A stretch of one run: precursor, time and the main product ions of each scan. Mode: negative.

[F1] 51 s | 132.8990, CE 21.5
100.9321 6
115.9193 100
116.9195 3
132.8991 8

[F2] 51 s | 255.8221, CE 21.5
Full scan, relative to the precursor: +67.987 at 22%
71.0492 58
71.0538 100
71.0570 54
85.9679 31
102.0540 32
102.9553 100
103.9296 40
119.9449 62

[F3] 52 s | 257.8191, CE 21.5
60.9323 28
69.9879 28
69.9905 97
69.9947 94
77.9428 19
99.1187 20
104.9523 31
154.0250 24
161.1216 23
214.0832 100
243.2637 19

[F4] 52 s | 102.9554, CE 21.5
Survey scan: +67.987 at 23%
57.0331 22
59.0487 7
74.9603 89
102.9552 100

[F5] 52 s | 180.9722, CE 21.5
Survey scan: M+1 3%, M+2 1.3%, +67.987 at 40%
112.9842 100
149.0233 11

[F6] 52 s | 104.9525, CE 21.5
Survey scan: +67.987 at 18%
51.0627 7
57.8188 7
70.2629 16
70.2670 58
76.4846 8
76.9574 75
77.6368 7
90.6657 7
104.9525 100

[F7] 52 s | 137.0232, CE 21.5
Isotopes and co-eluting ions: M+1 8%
93.0331 2
93.0443 2
109.0282 1
137.0231 100

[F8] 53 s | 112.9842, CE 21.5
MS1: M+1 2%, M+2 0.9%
68.9942 100
84.9892 8
112.9842 13

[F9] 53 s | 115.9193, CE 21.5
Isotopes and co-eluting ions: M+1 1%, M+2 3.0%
99.9243 10
115.9193 100

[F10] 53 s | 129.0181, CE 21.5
50.9022 18
57.0330 100
61.9869 51
67.0173 97
85.0280 37
129.0183 47

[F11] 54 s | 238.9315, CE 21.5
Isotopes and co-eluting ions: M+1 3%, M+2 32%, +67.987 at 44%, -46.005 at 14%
94.9237 3
102.9554 100
112.9842 9
170.9430 2
195.1381 2

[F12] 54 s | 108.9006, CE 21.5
71.0488 16
71.0534 9
76.8673 4
106.7907 4
108.9006 100

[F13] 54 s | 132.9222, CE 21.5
100.9321 6
115.9193 100
116.9196 5
132.9222 19

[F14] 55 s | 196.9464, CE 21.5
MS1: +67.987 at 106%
112.9843 100
129.0545 3
153.0911 8
165.0183 18

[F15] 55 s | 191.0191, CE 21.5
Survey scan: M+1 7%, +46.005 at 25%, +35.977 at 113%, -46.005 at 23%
57.0331 16
69.8951 8
71.0123 3
85.0280 15
99.0073 13
102.9473 2
112.9862 3
129.0180 100
146.9375 3
191.0188 9

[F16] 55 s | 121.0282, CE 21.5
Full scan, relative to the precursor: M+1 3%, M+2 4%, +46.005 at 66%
61.9868 3
70.0868 3
121.0281 100

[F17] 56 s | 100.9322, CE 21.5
51.0600 1
52.0529 1
88.0858 1
100.9321 100

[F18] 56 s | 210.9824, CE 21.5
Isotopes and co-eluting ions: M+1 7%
57.9739 6
92.9265 89
94.9236 100
111.0075 11
112.9869 9
117.8567 5
123.0808 7
142.9972 53
163.0386 7
167.1065 92
173.0082 53
179.0342 18
181.0500 24
210.9827 49

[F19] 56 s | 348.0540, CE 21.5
71.0555 4
71.0593 8
112.9841 18
134.0463 5
312.1241 100

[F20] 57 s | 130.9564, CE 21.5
85.0644 24
87.0436 60
99.9242 25
100.9321 33
113.9249 100
115.9194 88
129.1016 7

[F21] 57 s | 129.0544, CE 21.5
57.0330 100
61.9867 54
67.0174 76
71.0221 68
85.0281 57
101.0588 20
129.0546 94

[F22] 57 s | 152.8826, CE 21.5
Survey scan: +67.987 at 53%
81.0334 5
92.9265 52
94.9236 100
109.0280 7
109.0645 14
125.0231 8

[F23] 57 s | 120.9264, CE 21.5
70.7790 100

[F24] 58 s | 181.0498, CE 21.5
112.9842 100
121.0281 2
149.0233 87
150.0265 2
181.0496 6

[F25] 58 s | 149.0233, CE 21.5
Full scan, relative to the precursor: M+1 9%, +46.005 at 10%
120.9532 4
121.0282 76
149.0233 100

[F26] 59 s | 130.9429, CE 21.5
57.0331 5
59.0123 15
85.0644 48
87.0436 26
99.9242 30
100.9320 38
101.0594 5
102.9876 3
113.0593 3
113.9247 48
115.9193 100
116.9192 8

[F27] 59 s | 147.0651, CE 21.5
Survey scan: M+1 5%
59.0122 6
69.0574 38
69.0617 27
71.0123 6
71.0487 20
87.0071 5
89.0228 13
90.9222 4
90.9318 7
99.0436 11
101.0589 4
102.9307 6
117.9177 15
147.0650 100

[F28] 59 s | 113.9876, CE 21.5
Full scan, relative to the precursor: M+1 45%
68.9942 100
69.9976 85
84.9892 6
85.9924 6
97.9299 38
112.1481 5
113.9876 22

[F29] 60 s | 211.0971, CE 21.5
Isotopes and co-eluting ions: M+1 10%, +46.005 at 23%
142.9974 3
167.1068 100
168.1103 3
173.0082 3
179.0343 3
193.0863 4
211.0970 52

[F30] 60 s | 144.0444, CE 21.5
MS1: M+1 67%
99.0800 5
100.9322 15
101.0593 4
115.9193 47
116.9270 1
144.0443 100

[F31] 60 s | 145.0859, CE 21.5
59.0122 4
70.9467 3
83.0486 4
99.0801 34
99.9241 6
100.9322 51
101.0593 20
101.9323 5
115.9193 100
116.9194 10
116.9273 4
145.0858 58

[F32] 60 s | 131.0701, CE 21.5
57.0329 2
59.0123 10
69.0327 31
85.0644 31
87.0436 11
99.9244 18
100.9321 17
101.0592 2
103.0751 3
113.0595 2
113.9248 19
115.9193 53
116.9193 4
131.0700 100

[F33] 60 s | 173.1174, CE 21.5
57.0331 55
59.0123 29
69.0331 12
71.0123 24
85.0281 7
99.0073 26
111.0802 9
112.9866 54
127.1116 9
129.0908 15
137.0232 28
142.9974 71
155.0703 14
173.1172 100

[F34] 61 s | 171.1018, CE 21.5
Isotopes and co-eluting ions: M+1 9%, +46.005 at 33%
83.0124 2
99.0799 2
102.9554 9
109.0642 1
112.0025 2
112.9842 1
115.9194 1
125.0956 1
126.0185 1
127.0751 33
127.1114 8
142.0137 2
153.0909 2
171.1016 100

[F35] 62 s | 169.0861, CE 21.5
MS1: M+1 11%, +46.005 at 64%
71.0486 5
97.0642 7
123.0802 3
125.0593 4
125.0959 100
126.0993 3
154.0095 5
169.0859 52

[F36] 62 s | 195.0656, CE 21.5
91.9298 4
92.9275 36
104.9275 8
108.9222 2
130.9913 2
148.9172 18
151.1119 7
152.0103 34
153.0181 18
163.0387 3
165.0546 2
166.9794 3
181.0009 4
195.0654 100

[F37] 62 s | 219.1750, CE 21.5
57.0331 4
71.0124 2
73.0281 2
83.0124 1
85.0280 4
99.0073 13
101.0228 1
111.0073 5
112.9866 8
129.0180 19
142.9972 3
173.0081 10
173.1176 2
219.1749 100

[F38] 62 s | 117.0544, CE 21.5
59.0123 13
71.0487 14
73.0280 18
99.9243 100
100.9244 18
117.0543 22

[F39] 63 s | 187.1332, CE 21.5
59.0123 8
87.0437 3
99.9243 4
101.0593 3
115.0751 3
116.9270 3
125.0959 40
129.0544 8
129.0911 4
141.1275 2
143.1065 13
169.0860 8
169.1224 5
187.1330 100

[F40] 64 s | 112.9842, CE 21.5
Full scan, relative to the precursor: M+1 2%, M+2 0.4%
68.9942 100
112.9842 10

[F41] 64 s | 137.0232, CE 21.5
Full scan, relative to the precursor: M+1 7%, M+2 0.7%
93.0330 1
108.0204 1
137.0231 100

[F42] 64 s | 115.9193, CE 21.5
70.2930 2
99.9243 11
115.9193 100

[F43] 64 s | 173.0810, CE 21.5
57.0330 17
59.0123 66
69.9218 8
71.0124 7
99.0073 7
111.0802 8
112.9867 9
127.1115 25
129.0907 9
137.0231 6
142.9973 13
155.0701 6
155.1068 8
173.0811 100

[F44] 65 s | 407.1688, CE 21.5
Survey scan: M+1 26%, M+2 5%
68.9942 7
112.9842 100

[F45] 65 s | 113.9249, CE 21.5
54.9606 1
58.0595 2
68.9942 50
69.9976 43
97.9300 12
113.9249 100

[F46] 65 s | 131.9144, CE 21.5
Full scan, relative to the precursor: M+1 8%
99.9243 30
100.9318 6
115.9193 100

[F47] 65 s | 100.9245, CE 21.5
71.0467 1
71.0516 4
71.0554 2
71.0585 1
94.8566 1
100.9245 100

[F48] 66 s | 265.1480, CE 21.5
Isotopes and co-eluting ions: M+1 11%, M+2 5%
96.9583 1
265.1477 100

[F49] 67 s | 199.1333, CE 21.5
59.0122 3
93.0330 21
96.9249 5
99.0077 3
101.0594 6
110.9415 4
152.9153 3
155.1071 11
199.1332 100

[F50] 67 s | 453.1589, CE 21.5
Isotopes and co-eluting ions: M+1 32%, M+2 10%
100.9321 17
112.9843 5
115.9193 32
158.9744 100

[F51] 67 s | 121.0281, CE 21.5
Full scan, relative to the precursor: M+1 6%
71.0473 2
121.0281 100

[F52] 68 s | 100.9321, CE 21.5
51.9675 1
53.0075 1
100.9321 100

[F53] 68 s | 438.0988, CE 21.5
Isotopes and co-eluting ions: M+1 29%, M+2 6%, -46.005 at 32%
68.9017 30
99.9243 26
100.9322 24
115.9193 50
116.9271 18
144.9223 85
145.9302 3
155.9510 2
171.9458 11
314.0981 3
320.0721 6
358.0875 24
392.0932 2
393.1013 100

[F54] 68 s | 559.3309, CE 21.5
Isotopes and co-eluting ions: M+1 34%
70.0319 3
265.1478 100

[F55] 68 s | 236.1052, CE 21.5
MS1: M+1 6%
192.1154 2
218.0947 1
236.1051 100

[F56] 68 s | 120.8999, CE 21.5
120.9000 1
120.9210 1
120.9849 1
121.0281 100
121.0675 1

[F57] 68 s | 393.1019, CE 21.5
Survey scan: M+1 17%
99.9242 3
100.9242 1
115.9196 1
116.9272 4
117.9270 1
171.9459 12
172.9531 1
320.0727 4
321.0749 1
336.0313 2
375.0900 2
393.1012 100

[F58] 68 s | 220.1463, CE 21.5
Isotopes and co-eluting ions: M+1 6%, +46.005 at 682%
69.0330 1
71.0487 2
121.0281 1
134.0362 1
149.0961 1
177.0910 2
207.1382 1
220.1464 100

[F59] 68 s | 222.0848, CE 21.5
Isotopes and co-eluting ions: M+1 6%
71.0487 16
178.0943 19
190.8878 15
208.1422 15
222.0861 100

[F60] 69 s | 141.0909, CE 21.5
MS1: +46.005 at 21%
68.9441 43
82.0709 2
99.0801 4
141.0909 100

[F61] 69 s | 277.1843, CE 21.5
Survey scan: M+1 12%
79.9568 1
277.1842 100

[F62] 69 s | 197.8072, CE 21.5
160.8410 9
162.8380 24
197.8073 100

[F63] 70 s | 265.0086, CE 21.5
96.9583 100

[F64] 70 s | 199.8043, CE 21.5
162.8381 17
164.8351 15
199.8043 100

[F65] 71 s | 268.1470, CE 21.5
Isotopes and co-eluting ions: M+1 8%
59.0121 1
98.9544 1
141.0913 2
142.0943 2
221.8412 1
224.1531 1
224.1732 7
250.1512 1
268.1467 100

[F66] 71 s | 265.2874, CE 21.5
96.9584 100

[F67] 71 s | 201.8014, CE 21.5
59.0124 7
70.9403 1
74.0577 1
87.0439 1
99.9242 1
101.0596 1
155.1433 2
164.8351 23
166.8320 7
201.8014 100

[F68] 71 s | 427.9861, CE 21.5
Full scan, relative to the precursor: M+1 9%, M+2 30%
99.9246 2
134.8933 9
160.8412 2
162.8394 4
171.9461 2
346.0327 7
348.0298 100
393.1013 34
393.1505 3

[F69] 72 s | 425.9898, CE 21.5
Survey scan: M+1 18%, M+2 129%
112.9839 7
125.0995 2
160.8419 5
346.0326 100
391.1079 3
425.9903 4

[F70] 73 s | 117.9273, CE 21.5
76.0166 1
92.9921 1
93.0290 1
99.9243 39
100.9245 10
101.9224 2
117.9271 100

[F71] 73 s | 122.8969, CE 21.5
51.0243 81
106.9503 100
114.9884 83

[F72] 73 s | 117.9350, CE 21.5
99.9243 100
100.9245 22
101.9225 9

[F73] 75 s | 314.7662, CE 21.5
165.8363 100
173.8681 2
175.8652 3
258.7764 4
270.7758 4

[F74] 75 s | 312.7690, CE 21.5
71.0548 4
71.0582 2
91.0207 2
129.8783 2
163.8393 100
171.1019 3
172.1051 5
173.8685 7
256.7792 2
268.7794 5
294.2148 3

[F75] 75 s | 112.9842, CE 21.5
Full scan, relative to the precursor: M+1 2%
68.9942 100
112.9842 10

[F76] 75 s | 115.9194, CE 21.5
70.2938 2
99.9243 11
115.9193 100

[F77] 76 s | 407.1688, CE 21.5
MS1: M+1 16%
68.9942 8
71.0775 5
112.9842 100

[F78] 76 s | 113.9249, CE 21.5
68.9943 24
69.9976 21
97.9301 10
113.9249 100

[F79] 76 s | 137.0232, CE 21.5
93.0331 7
93.0444 2
99.9244 5
137.0232 100

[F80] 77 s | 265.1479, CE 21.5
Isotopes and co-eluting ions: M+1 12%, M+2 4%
96.9583 1
265.1479 100

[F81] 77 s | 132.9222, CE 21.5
100.9321 6
115.9193 100
116.9195 5
132.9222 20

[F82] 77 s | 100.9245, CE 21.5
83.9293 1
100.9245 100

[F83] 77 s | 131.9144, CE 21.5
69.8786 4
69.8829 6
99.9243 26
100.9321 5
115.9193 100

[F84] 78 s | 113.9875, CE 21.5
68.9942 100
69.9976 100
84.8930 5
97.9298 52
113.9877 19

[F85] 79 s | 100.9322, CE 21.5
83.9293 1
100.9321 100

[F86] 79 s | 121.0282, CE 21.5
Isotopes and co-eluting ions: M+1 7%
69.0927 1
94.0283 1
121.0282 100

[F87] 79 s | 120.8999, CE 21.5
74.0178 81
93.0326 85
120.8996 100

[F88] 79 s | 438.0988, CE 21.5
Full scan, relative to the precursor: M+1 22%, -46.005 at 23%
69.8792 16
99.9244 24
100.9319 15
115.9195 43
116.0732 7
116.9275 16
144.9224 66
184.7912 7
190.1548 7
358.0884 23
393.1006 100
393.1457 7

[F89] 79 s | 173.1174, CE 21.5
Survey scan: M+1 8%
57.0329 10
59.0124 25
85.9451 8
99.0074 8
99.9243 77
100.9321 31
111.0799 23
115.9193 88
116.9272 96
127.1114 9
129.8781 31
129.9352 17
155.1059 7
173.1173 100

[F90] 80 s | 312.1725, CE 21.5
83.0816 2
89.0614 2
101.0025 2
116.1293 2
163.8393 6
171.1019 7
172.1056 3
182.0518 2
221.0805 3
265.2473 3
312.1725 100

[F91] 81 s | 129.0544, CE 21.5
85.0280 39
91.8908 34
97.9296 36
99.9242 100
129.0541 68

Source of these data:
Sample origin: Solanum lycopersicum
MS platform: Thermo Q Exactive Plus Orbitrap
Sample: extract: isopropanol/chloroform/methanol lipid extraction; strain: Moneymaker; method: C30 reversed phase, negative mode; material: roots; treatment: control (no waterlogging); chromatography: Reversed phase; Thermo Accucore C30 (150 x 2.1mm,2.6um)
Data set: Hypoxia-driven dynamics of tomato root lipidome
